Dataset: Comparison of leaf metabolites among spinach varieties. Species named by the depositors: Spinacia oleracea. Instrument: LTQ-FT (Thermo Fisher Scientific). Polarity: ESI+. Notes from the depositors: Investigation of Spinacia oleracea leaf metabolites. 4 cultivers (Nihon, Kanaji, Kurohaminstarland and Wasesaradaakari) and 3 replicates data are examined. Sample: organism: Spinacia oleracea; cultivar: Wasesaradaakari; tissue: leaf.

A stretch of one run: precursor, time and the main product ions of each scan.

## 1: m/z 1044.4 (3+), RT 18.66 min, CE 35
(958.7, 172)
(983.7, 161)
(987.2, 143)
(989.9, 425)
(996.0, 148)
(1000.3, 204)
(1003.9, 211)
(1009.9, 389)
(1013.0, 535)
(1019.1, 999)
(1023.2, 251)
(1028.5, 289)
(1029.3, 505)
(1371.4, 171)
(1428.6, 270)
(1443.9, 139)
(1446.9, 139)
(1483.9, 320)

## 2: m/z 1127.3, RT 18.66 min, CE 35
(410.5, 461)
(624.6, 352)
(675.2, 271)
(733.9, 123)
(771.8, 222)
(936.1, 999)
(997.7, 197)
(1065.3, 84)
(1068.1, 865)
(1068.8, 886)
(1069.7, 363)
(1093.9, 397)
(1108.4, 875)
(1109.8, 437)

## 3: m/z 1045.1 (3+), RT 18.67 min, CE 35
(959.3, 288)
(964.9, 393)
(984.0, 277)
(987.7, 280)
(990.1, 999)
(1009.9, 391)
(1010.6, 470)
(1013.4, 935)
(1019.1, 458)
(1019.7, 892)
(1023.4, 427)
(1026.8, 389)
(1029.4, 915)
(1429.4, 449)
(1430.1, 341)
(1481.9, 307)
(1484.5, 430)
(1485.4, 325)

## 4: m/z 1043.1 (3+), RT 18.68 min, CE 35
(952.7, 312)
(970.0, 395)
(977.5, 323)
(981.5, 336)
(983.2, 389)
(989.2, 999)
(995.2, 457)
(1006.4, 522)
(1009.1, 586)
(1012.5, 792)
(1018.3, 788)
(1025.7, 538)
(1027.9, 507)
(1028.6, 559)
(1370.2, 439)
(1427.9, 542)
(1437.1, 366)
(1483.0, 574)

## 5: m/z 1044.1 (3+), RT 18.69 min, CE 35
(952.5, 215)
(981.6, 280)
(987.0, 300)
(989.4, 415)
(998.0, 250)
(1009.7, 621)
(1012.9, 385)
(1018.7, 999)
(1023.4, 248)
(1024.7, 261)
(1028.6, 348)
(1370.8, 304)
(1428.2, 267)
(1429.1, 200)
(1440.5, 247)
(1445.9, 315)
(1481.4, 233)
(1483.6, 506)

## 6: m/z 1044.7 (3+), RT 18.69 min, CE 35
(978.4, 338)
(984.6, 295)
(987.5, 282)
(989.6, 612)
(990.4, 296)
(1001.0, 302)
(1009.9, 487)
(1013.1, 329)
(1013.8, 400)
(1018.5, 262)
(1019.3, 969)
(1026.1, 345)
(1029.0, 999)
(1029.9, 266)
(1429.2, 366)
(1453.0, 271)
(1475.2, 290)
(1484.1, 312)

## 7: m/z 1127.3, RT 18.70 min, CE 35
(860.5, 129)
(866.7, 432)
(996.4, 220)
(1007.4, 999)
(1040.3, 652)
(1066.5, 518)
(1068.6, 635)
(1108.7, 978)

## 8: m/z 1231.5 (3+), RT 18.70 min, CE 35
(1032.3, 711)
(1044.0, 999)
(1063.4, 400)
(1195.5, 179)
(1205.6, 610)
(1561.8, 161)
(1726.1, 127)

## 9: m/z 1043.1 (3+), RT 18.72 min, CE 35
(958.6, 332)
(959.5, 331)
(980.6, 597)
(982.9, 322)
(986.8, 390)
(989.1, 858)
(995.5, 387)
(1005.7, 341)
(1006.8, 522)
(1009.3, 478)
(1011.6, 306)
(1018.8, 999)
(1019.7, 330)
(1027.7, 310)
(1028.5, 962)
(1428.3, 443)
(1480.5, 365)
(1483.3, 729)

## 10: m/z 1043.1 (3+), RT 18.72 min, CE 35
(957.8, 213)
(959.5, 183)
(980.8, 189)
(986.7, 333)
(988.9, 478)
(994.2, 201)
(1003.2, 185)
(1008.2, 238)
(1012.4, 281)
(1018.2, 999)
(1022.3, 493)
(1028.1, 814)
(1370.0, 276)
(1428.1, 250)
(1445.3, 193)
(1451.8, 361)
(1471.6, 217)
(1482.9, 496)

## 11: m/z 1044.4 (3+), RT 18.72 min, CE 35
(971.1, 300)
(987.2, 362)
(989.8, 647)
(996.1, 293)
(1003.7, 508)
(1005.7, 330)
(1009.4, 751)
(1010.5, 409)
(1013.1, 999)
(1018.5, 716)
(1019.2, 873)
(1022.7, 496)
(1026.3, 332)
(1028.8, 792)
(1371.1, 367)
(1429.5, 560)
(1481.4, 295)
(1484.2, 584)

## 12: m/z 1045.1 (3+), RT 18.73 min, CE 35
(965.3, 341)
(980.6, 291)
(984.0, 351)
(984.8, 226)
(987.4, 273)
(990.2, 693)
(1004.4, 339)
(1010.1, 598)
(1013.4, 766)
(1019.5, 999)
(1023.6, 441)
(1028.9, 234)
(1029.5, 287)
(1030.1, 222)
(1372.0, 274)
(1429.8, 333)
(1453.9, 247)
(1481.9, 325)

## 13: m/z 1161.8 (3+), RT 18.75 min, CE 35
(732.2, 253)
(856.4, 329)
(968.4, 87)
(1080.7, 671)
(1102.0, 999)
(1647.8, 130)

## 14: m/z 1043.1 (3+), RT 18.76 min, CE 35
(958.0, 312)
(970.5, 272)
(980.3, 372)
(983.4, 395)
(1003.6, 454)
(1009.0, 422)
(1009.9, 379)
(1012.7, 784)
(1018.6, 999)
(1022.6, 415)
(1026.0, 271)
(1028.2, 621)
(1370.8, 417)
(1427.8, 362)
(1428.7, 317)
(1481.0, 380)
(1483.4, 381)
(1487.6, 272)

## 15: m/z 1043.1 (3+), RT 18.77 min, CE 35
(976.8, 175)
(982.8, 190)
(986.7, 194)
(987.7, 189)
(988.9, 442)
(1003.1, 174)
(1006.4, 226)
(1009.1, 620)
(1012.3, 404)
(1018.3, 999)
(1022.2, 321)
(1028.0, 946)
(1361.7, 269)
(1370.6, 400)
(1427.8, 216)
(1443.2, 187)
(1483.2, 484)
(1487.3, 175)

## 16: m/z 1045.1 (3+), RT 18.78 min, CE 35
(965.0, 245)
(980.5, 202)
(984.3, 251)
(988.2, 204)
(990.3, 716)
(1010.5, 333)
(1013.4, 772)
(1019.3, 999)
(1020.1, 338)
(1023.5, 248)
(1026.9, 207)
(1029.4, 658)
(1030.1, 180)
(1371.8, 261)
(1429.7, 487)
(1446.8, 187)
(1453.6, 238)
(1484.7, 286)

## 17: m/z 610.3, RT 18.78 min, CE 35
(195.1, 176)
(196.1, 50)
(236.1, 59)
(237.2, 37)
(365.3, 78)
(366.3, 118)
(368.2, 78)
(369.2, 91)
(397.2, 689)
(398.2, 999)
(436.2, 92)
(437.2, 116)
(448.2, 700)
(449.3, 956)
(577.3, 71)
(578.3, 329)
(592.2, 73)
(593.2, 47)

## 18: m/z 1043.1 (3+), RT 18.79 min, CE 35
(974.6, 148)
(983.1, 229)
(989.3, 338)
(994.3, 233)
(1009.1, 420)
(1012.2, 205)
(1012.9, 365)
(1018.6, 999)
(1022.8, 135)
(1025.4, 219)
(1028.2, 523)
(1028.9, 268)
(1370.6, 199)
(1428.4, 340)
(1446.0, 176)
(1452.2, 148)
(1480.2, 137)
(1483.5, 258)

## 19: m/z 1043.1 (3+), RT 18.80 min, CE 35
(964.0, 246)
(986.6, 342)
(988.8, 271)
(993.5, 209)
(999.6, 294)
(1000.7, 251)
(1003.2, 415)
(1006.5, 285)
(1008.9, 358)
(1012.3, 999)
(1018.1, 865)
(1019.3, 344)
(1022.3, 540)
(1028.0, 819)
(1370.4, 483)
(1428.1, 205)
(1479.7, 203)
(1483.0, 295)

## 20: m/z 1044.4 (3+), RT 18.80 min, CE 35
(946.1, 173)
(959.4, 186)
(984.0, 177)
(989.7, 393)
(996.5, 213)
(1009.4, 263)
(1010.1, 249)
(1012.6, 383)
(1013.6, 230)
(1018.9, 740)
(1023.0, 172)
(1026.3, 223)
(1028.9, 999)
(1371.1, 168)
(1428.9, 307)
(1429.8, 166)
(1483.8, 288)
(1484.5, 218)

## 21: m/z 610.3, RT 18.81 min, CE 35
(195.1, 193)
(196.1, 49)
(236.3, 63)
(237.3, 46)
(365.2, 91)
(366.2, 128)
(368.4, 75)
(369.3, 70)
(397.2, 737)
(398.2, 956)
(436.2, 105)
(437.2, 121)
(448.2, 749)
(449.3, 999)
(577.2, 92)
(578.2, 336)
(592.3, 50)
(593.1, 33)

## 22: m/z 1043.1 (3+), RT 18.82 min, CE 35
(945.4, 214)
(964.4, 310)
(977.4, 217)
(980.3, 240)
(986.7, 408)
(989.2, 382)
(1006.1, 305)
(1009.2, 748)
(1012.6, 603)
(1018.3, 999)
(1024.2, 222)
(1028.3, 698)
(1298.5, 199)
(1370.8, 274)
(1428.0, 341)
(1458.6, 224)
(1474.8, 239)
(1483.3, 348)

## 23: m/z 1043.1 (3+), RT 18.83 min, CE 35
(961.6, 341)
(969.7, 337)
(979.6, 302)
(983.1, 291)
(988.8, 372)
(1002.7, 374)
(1008.8, 336)
(1012.3, 496)
(1014.1, 457)
(1017.8, 288)
(1018.4, 999)
(1022.2, 542)
(1025.8, 462)
(1028.0, 997)
(1370.2, 437)
(1428.0, 798)
(1445.7, 335)
(1483.2, 427)

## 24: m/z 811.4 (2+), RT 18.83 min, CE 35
(666.1, 110)
(680.2, 416)
(680.9, 119)
(722.8, 111)
(723.5, 48)
(727.7, 38)
(736.9, 999)
(788.2, 129)
(788.9, 70)
(793.2, 38)
(793.8, 50)
(995.4, 36)
(1066.5, 63)
(1164.5, 91)
(1165.5, 152)
(1166.5, 37)
(1221.5, 46)
(1222.6, 64)

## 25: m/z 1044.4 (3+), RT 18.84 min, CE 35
(968.3, 202)
(983.4, 224)
(987.9, 204)
(989.1, 177)
(989.8, 536)
(995.8, 358)
(1007.1, 233)
(1009.5, 507)
(1013.0, 649)
(1019.1, 999)
(1023.2, 372)
(1025.4, 188)
(1026.3, 328)
(1028.8, 832)
(1371.9, 176)
(1428.7, 329)
(1481.3, 202)
(1483.8, 345)

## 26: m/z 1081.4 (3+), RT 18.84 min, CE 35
(1003.4, 234)
(1008.4, 248)
(1009.1, 339)
(1012.6, 553)
(1018.0, 684)
(1022.0, 606)
(1024.6, 211)
(1025.6, 597)
(1027.5, 999)
(1031.9, 237)
(1037.3, 487)
(1043.1, 237)
(1060.4, 420)
(1064.0, 221)
(1066.7, 212)
(1484.8, 233)
(1485.7, 420)
(1540.3, 275)

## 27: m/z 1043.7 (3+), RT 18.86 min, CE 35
(964.0, 226)
(983.5, 332)
(986.9, 247)
(989.3, 719)
(1003.4, 315)
(1005.9, 425)
(1006.9, 255)
(1009.0, 421)
(1009.6, 336)
(1012.6, 623)
(1018.5, 999)
(1019.3, 307)
(1022.2, 224)
(1023.2, 272)
(1025.2, 386)
(1028.5, 690)
(1427.9, 349)
(1483.3, 335)

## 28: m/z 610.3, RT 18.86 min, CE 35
(195.1, 164)
(196.2, 46)
(236.2, 74)
(237.3, 49)
(365.2, 67)
(366.2, 117)
(368.2, 59)
(369.3, 86)
(397.2, 501)
(398.2, 999)
(436.2, 76)
(437.2, 99)
(448.2, 533)
(449.2, 894)
(577.3, 51)
(578.3, 362)
(592.2, 39)
(593.4, 37)

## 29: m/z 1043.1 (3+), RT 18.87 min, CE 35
(948.9, 199)
(967.7, 270)
(969.9, 219)
(986.5, 665)
(988.9, 753)
(995.2, 271)
(1006.6, 286)
(1008.8, 366)
(1012.3, 999)
(1017.8, 374)
(1018.4, 233)
(1022.2, 332)
(1025.9, 200)
(1028.2, 458)
(1370.6, 215)
(1427.3, 199)
(1428.2, 240)
(1480.5, 349)

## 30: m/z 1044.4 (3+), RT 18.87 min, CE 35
(953.1, 370)
(981.0, 434)
(983.7, 358)
(987.0, 296)
(988.1, 373)
(989.2, 291)
(989.8, 793)
(1009.6, 465)
(1012.7, 298)
(1013.4, 571)
(1018.5, 305)
(1019.2, 999)
(1022.6, 285)
(1023.5, 278)
(1028.4, 305)
(1029.1, 731)
(1428.7, 286)
(1483.8, 875)
